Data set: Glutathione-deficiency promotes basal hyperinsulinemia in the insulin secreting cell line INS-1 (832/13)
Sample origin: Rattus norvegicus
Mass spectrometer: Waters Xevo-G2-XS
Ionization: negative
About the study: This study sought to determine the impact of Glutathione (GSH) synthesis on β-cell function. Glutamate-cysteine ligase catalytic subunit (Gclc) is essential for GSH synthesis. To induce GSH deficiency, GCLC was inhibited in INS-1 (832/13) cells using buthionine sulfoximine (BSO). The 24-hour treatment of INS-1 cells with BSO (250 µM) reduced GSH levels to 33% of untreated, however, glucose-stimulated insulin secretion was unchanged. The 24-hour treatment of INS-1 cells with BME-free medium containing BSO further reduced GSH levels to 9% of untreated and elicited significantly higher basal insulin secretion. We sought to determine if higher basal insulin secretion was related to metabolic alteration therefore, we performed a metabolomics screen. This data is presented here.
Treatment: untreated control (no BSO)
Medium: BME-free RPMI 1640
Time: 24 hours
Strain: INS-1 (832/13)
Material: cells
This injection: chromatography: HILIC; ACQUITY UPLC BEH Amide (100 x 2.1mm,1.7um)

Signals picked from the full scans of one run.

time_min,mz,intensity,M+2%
0.46,311.176,5.6e6,-
0.46,312.175,3.1e6,-
0.46,311.347,1.2e6,-
0.46,313.169,9.8e5,-
0.46,183.013,5.1e5,3
0.46,312.342,4.8e5,-
0.46,311.575,2.7e5,-
0.47,297.158,4.5e6,9
0.47,1175.779,1.6e5,24
0.47,312.499,1.0e5,-
0.48,915.602,2.7e5,14
0.48,323.170,1.3e5,-
0.49,485.069,1.6e5,10
0.49,309.154,9.8e4,-
0.49,251.097,4.9e5,-
0.49,203.003,3.6e5,4
0.49,403.066,1.0e5,-
0.50,333.230,1.7e5,-
0.50,655.423,5.9e5,6
0.50,273.127,3.2e5,-
0.50,321.174,1.1e5,-
0.51,329.050,3.3e6,8
0.51,388.157,1.6e6,-
0.51,343.171,6.1e5,2
0.51,309.041,1.5e5,-
0.51,653.407,8.8e4,-
0.52,390.241,1.8e5,-
0.52,221.156,1.4e5,-
0.52,374.247,4.0e6,3
0.52,223.029,2.4e5,-
0.52,158.062,1.9e5,-
0.52,82.953,1.7e5,-
0.52,420.252,1.3e5,-
0.54,281.247,3.3e5,-
0.54,285.272,3.1e5,-
0.55,256.237,2.1e6,-
0.55,301.217,2.0e5,-
0.55,255.235,6.4e6,-
0.55,283.266,6.1e6,-
0.55,297.243,5.8e5,-
0.55,389.235,3.6e5,-
0.55,417.268,2.7e5,6
0.55,227.201,1.8e5,-
0.55,132.995,1.8e5,-
0.56,341.179,1.7e5,-
0.56,195.138,6.3e5,-
0.56,239.128,5.3e5,-
0.57,327.165,1.3e5,4
0.57,659.539,9.6e4,-
0.58,299.259,6.1e5,-
0.58,121.028,3.4e5,-
0.58,199.006,1.9e5,4
0.58,301.217,1.7e5,-
0.60,171.137,6.3e5,-
0.60,207.011,2.6e5,4
0.60,472.345,9.0e4,-
0.61,365.341,3.3e5,-
0.61,446.329,2.3e5,-
0.61,357.279,1.8e5,-
0.61,333.278,1.0e5,-
0.61,355.265,3.7e5,-
0.61,331.263,3.2e5,-
0.61,418.298,1.9e5,-
0.61,337.309,1.1e5,-
0.61,416.282,9.6e4,-
0.62,305.246,6.1e5,-
0.62,329.246,5.2e5,-
0.62,309.280,3.0e5,-
0.62,395.244,1.9e5,-
0.62,357.149,1.8e5,3
0.62,307.264,1.4e5,-
0.62,311.294,1.1e5,-
0.62,303.232,3.0e6,-
0.62,284.267,2.8e6,-
0.62,327.232,1.9e6,-
0.62,282.251,1.8e6,-
0.62,390.266,3.2e5,4
0.62,388.250,1.9e5,-
0.63,281.250,5.6e6,-
0.63,279.235,3.9e6,-
0.63,283.432,9.0e5,-
0.63,283.580,2.2e5,-
0.63,587.499,1.5e5,-
0.63,585.486,1.3e5,-
0.63,284.574,1.2e5,-
0.63,589.515,1.1e5,6
0.64,267.231,1.1e5,-
0.64,269.249,2.4e5,1
0.65,561.485,1.5e5,5
0.65,557.455,1.0e5,-
0.66,277.216,7.8e5,-
0.66,256.237,3.7e6,1
0.66,253.217,2.1e6,-
0.66,255.392,1.7e6,-
0.66,533.455,6.2e5,3
0.66,256.391,5.4e5,-
0.66,255.601,3.8e5,-
0.67,255.238,6.6e6,-
0.67,362.238,2.1e5,-
0.67,323.221,1.1e5,-
0.67,241.216,5.7e5,-
0.68,251.201,1.5e5,-
0.68,227.201,3.5e6,-
0.68,505.421,1.1e5,-
0.69,213.185,1.6e5,-
0.69,865.803,9.3e4,-
0.69,841.507,3.0e6,-
0.69,865.508,3.0e6,-
0.69,843.518,2.6e6,-
0.69,867.518,1.3e6,26
0.69,845.535,9.7e5,25
0.69,225.187,2.5e5,-
0.69,357.151,1.1e5,-
0.69,839.490,9.2e4,-
0.70,795.522,6.6e6,-
0.70,793.502,5.4e6,-
0.70,817.506,4.4e6,-
0.70,791.486,4.0e6,-
0.70,797.533,3.5e6,14
0.70,767.487,1.9e6,-
0.70,199.171,9.0e5,-
0.70,819.809,7.5e5,9
0.70,815.489,4.3e5,-
0.70,805.509,4.3e5,39
0.70,297.243,3.5e5,-
0.70,765.474,3.3e5,-
0.70,789.473,2.8e5,-
0.70,795.805,2.5e5,12
0.70,783.516,2.1e5,-
0.70,781.503,2.1e5,-
0.70,793.789,1.6e5,-
0.70,791.773,1.5e5,-
0.70,817.795,1.4e5,-
0.70,820.180,1.3e5,-
0.70,661.520,9.6e4,-
0.70,821.055,9.3e4,-
0.71,819.524,1.0e7,-
0.71,771.520,5.7e6,-
0.71,745.504,5.3e6,-
0.71,773.535,5.2e6,7
0.71,769.503,3.3e6,-
0.71,743.485,2.5e6,-
0.71,776.504,1.0e6,29
0.71,717.470,6.6e5,-
0.71,741.471,6.1e5,-
0.71,759.519,3.7e5,10
0.71,745.778,2.4e5,-
0.71,771.799,2.1e5,-
0.71,757.502,2.0e5,-
0.71,773.815,1.6e5,-
0.71,731.489,1.5e5,-
0.71,804.530,1.2e5,-
0.71,769.785,1.2e5,-
0.71,715.455,1.2e5,-
0.71,185.154,1.0e5,-
0.71,743.764,9.7e4,-
0.71,171.137,5.3e5,-
0.71,269.212,1.5e5,-
0.72,250.112,1.1e6,-
0.72,157.122,7.6e5,-
0.72,719.484,5.0e5,-
0.72,299.259,3.7e5,-
0.72,571.279,2.2e5,-
0.72,583.317,2.0e5,19
0.72,295.227,1.1e5,-
0.72,143.107,6.4e6,-
0.72,747.518,3.4e6,-
0.72,557.300,2.1e6,6
0.72,293.176,1.8e6,-
0.72,236.104,8.8e5,-
0.72,475.318,8.2e5,-
0.72,353.048,5.4e5,5
0.72,501.336,4.0e5,-
0.72,503.348,3.7e5,9
0.72,529.269,3.4e5,7
0.72,523.321,1.8e5,20
0.72,555.282,1.7e5,-
0.72,220.146,1.5e5,-
0.72,747.794,1.3e5,-
0.72,309.203,1.2e5,-
0.72,473.302,1.1e5,-
0.73,924.670,6.8e5,-
0.73,221.153,6.4e5,-
0.73,950.683,6.0e5,-
0.73,952.697,3.5e5,-
0.73,948.670,2.6e5,-
0.73,928.699,2.4e5,16
0.73,271.225,1.6e5,-
0.73,976.699,1.4e5,-
0.73,974.684,1.2e5,-
0.73,248.579,1.1e5,-
0.73,748.523,3.0e6,19
0.73,852.575,5.2e5,-
0.73,874.653,3.4e5,-
0.73,900.669,3.0e5,-
0.73,902.682,2.5e5,-
0.73,720.491,2.4e5,-
0.73,850.561,2.1e5,-
0.73,878.590,1.1e5,-
0.73,241.070,1.0e5,-
0.73,876.576,8.9e4,-
0.74,764.523,3.6e6,-
0.74,762.509,3.2e6,-
0.74,790.544,3.1e6,-
0.74,788.527,3.0e6,-
0.74,766.537,2.8e6,16
0.74,746.513,2.0e6,-
0.74,722.509,1.8e6,12
0.74,738.507,1.3e6,27
0.74,792.554,1.2e6,-
0.74,826.560,6.7e5,-
0.74,736.495,6.5e5,-
0.74,760.492,6.0e5,-
0.74,802.559,5.5e5,-
0.74,794.566,3.7e5,-
0.74,786.509,3.1e5,-
0.74,830.589,2.9e5,17
0.74,854.588,2.8e5,15
0.74,770.569,2.7e5,-
0.74,828.572,2.4e5,-
0.74,800.549,1.8e5,-
0.74,814.553,1.2e5,-
0.74,752.530,1.2e5,38
0.74,838.559,1.1e5,-
0.74,734.488,9.1e4,-
0.74,776.544,1.1e6,13
0.74,716.522,9.3e5,8
0.74,816.570,7.2e5,-
0.74,742.536,7.2e5,-
0.74,818.584,6.3e5,-
0.74,804.574,5.1e5,17
0.74,866.592,4.8e5,-
0.74,744.552,4.7e5,-
0.74,714.506,3.9e5,-
0.74,844.605,2.8e5,29
0.74,868.605,2.6e5,19
0.74,864.574,2.1e5,-
0.74,688.489,1.9e5,-
0.74,712.488,1.2e5,-
0.74,892.605,1.0e5,-
0.74,730.538,9.7e4,-
0.74,671.462,9.0e4,-
0.75,840.577,6.9e5,40
0.82,325.183,2.4e5,-
0.89,157.122,2.8e5,-
0.93,283.263,2.3e5,2
0.96,143.107,2.6e6,1
0.96,900.670,9.7e4,-
0.96,309.205,2.4e5,-
0.96,874.652,1.4e5,12
1.09,134.046,8.1e5,-
1.11,296.082,2.2e5,4
1.11,342.087,1.0e5,-
1.15,80.916,1.6e5,-
1.15,78.917,1.2e5,-
1.21,255.232,2.0e5,-
1.33,122.974,1.6e5,-
1.44,166.049,3.2e5,-
1.60,134.046,4.9e5,-
1.61,296.082,1.1e5,-
1.62,242.174,9.2e4,-
1.64,232.925,1.1e5,-
1.71,235.118,1.1e5,-
1.74,235.121,1.2e5,-
1.84,509.287,1.7e5,-
1.85,255.235,1.1e5,-
1.94,255.232,1.0e5,-
2.22,866.592,2.6e5,-
2.22,792.556,2.6e5,-
2.22,868.607,2.0e5,17
2.22,794.570,1.7e5,16
2.22,852.577,1.7e5,-
2.22,854.591,1.4e5,18
2.22,748.524,2.2e5,-
2.22,864.580,1.1e5,-
2.23,746.514,1.5e5,-
2.24,840.577,4.3e5,-
2.24,826.561,2.5e5,-
2.24,766.540,5.0e5,-
2.24,722.510,2.4e5,14
2.25,842.588,1.3e5,-
2.26,844.606,2.7e5,16
2.26,770.571,2.4e5,-
2.26,788.531,2.1e5,-
2.26,830.592,1.9e5,18
2.26,768.552,1.5e5,-
2.26,828.576,8.8e4,-
2.27,764.524,3.0e5,-
2.28,816.577,3.3e5,-
2.28,742.541,2.6e5,-
2.28,802.562,1.9e5,-
2.29,744.556,3.9e5,7
2.29,762.511,2.8e5,-
2.29,818.591,5.1e5,10
2.29,804.576,3.4e5,-
2.30,738.507,1.6e5,29
2.30,790.555,6.5e5,-
2.30,776.544,3.5e5,11
2.31,716.523,4.4e5,7
2.38,118.041,2.1e5,-
2.38,172.958,9.3e4,-
2.41,154.946,8.8e4,-
2.41,94.980,9.8e4,-
2.52,134.046,1.8e6,-
2.66,312.099,4.3e5,-
2.66,311.094,2.2e5,-
2.66,314.095,9.7e4,-
2.72,509.286,1.6e5,-
2.75,528.306,2.5e5,-
2.75,578.303,2.2e5,44
2.75,508.339,4.1e5,-
2.76,558.328,5.8e5,22
2.76,436.283,1.8e5,3
2.78,556.316,6.7e5,-
2.78,506.324,6.2e5,-
2.81,554.303,1.7e5,-
2.82,885.554,9.8e5,10
2.82,504.308,1.7e5,-
2.82,834.531,1.2e5,-
2.82,883.534,1.0e6,-
2.83,530.301,1.1e6,24
2.83,480.308,1.0e6,2
2.83,881.520,1.5e5,-
2.84,524.278,2.2e5,27
2.84,528.291,2.0e5,-
2.86,857.521,5.4e5,19
2.87,162.042,1.3e6,-
2.87,500.279,3.8e5,11
2.90,478.293,2.7e5,-
2.94,198.953,1.5e5,-
2.96,452.278,1.3e5,3
2.97,508.339,9.5e4,3
2.97,558.329,1.1e5,26
2.98,556.315,1.4e5,-
2.98,506.324,1.2e5,-
3.02,530.301,2.5e5,26
3.02,480.308,2.3e5,3
3.08,139.984,1.7e6,-
3.08,141.980,1.2e5,2
3.08,834.530,1.1e5,-
3.09,258.922,1.3e5,-
3.14,885.551,9.6e5,11
3.14,883.534,6.0e5,-
3.16,857.521,4.1e5,17
3.18,258.918,1.2e5,-
3.19,298.070,1.8e5,-
3.30,352.131,1.3e5,2
3.35,267.073,1.2e5,-
3.37,448.307,8.7e5,3
3.38,240.193,2.2e5,-
3.38,239.188,1.0e5,-
3.41,314.208,4.5e5,1
3.42,166.017,8.6e5,3
3.42,196.028,1.9e5,-
3.42,152.001,1.3e6,-
3.42,289.151,3.9e5,-
3.42,245.060,3.0e5,-
3.42,279.101,1.4e5,-
3.43,198.954,1.4e5,-
3.43,443.258,1.0e5,32
3.44,258.922,2.5e5,-
3.54,252.156,1.1e6,-
3.54,190.037,8.4e5,1
3.54,251.152,5.0e5,-
3.54,250.151,1.0e5,-
3.54,241.121,9.4e4,-
3.54,134.046,1.7e5,-
3.76,245.060,2.1e5,4
3.84,212.074,5.9e5,-
3.94,526.165,4.7e5,6
3.98,147.044,5.2e5,1
3.99,164.073,3.4e6,1
4.02,203.082,1.5e6,1
4.09,130.088,2.8e6,1
4.11,251.071,1.0e5,-
4.23,283.163,1.5e5,-
4.25,299.138,2.9e6,9
4.25,130.088,2.6e6,-
4.25,637.240,3.2e5,20
4.25,806.289,8.8e4,30
4.25,552.150,1.3e5,21
4.25,735.217,1.0e5,29
4.26,566.167,2.5e5,19
4.26,214.049,2.6e5,6
4.26,481.076,9.2e4,19
4.27,495.089,1.6e5,17
4.28,228.063,9.7e5,6
4.29,424.017,2.0e5,18
4.29,410.002,9.0e4,19
4.30,521.993,1.4e5,24
4.33,218.103,1.2e5,1
4.36,240.952,1.5e5,13
4.36,882.766,1.1e5,70
4.37,352.945,3.3e6,20
4.37,450.922,2.2e6,26
4.37,646.875,1.0e6,38
4.37,548.898,8.9e5,31
4.37,338.928,8.1e5,18
4.37,436.906,6.1e5,22
4.37,632.860,3.8e5,36
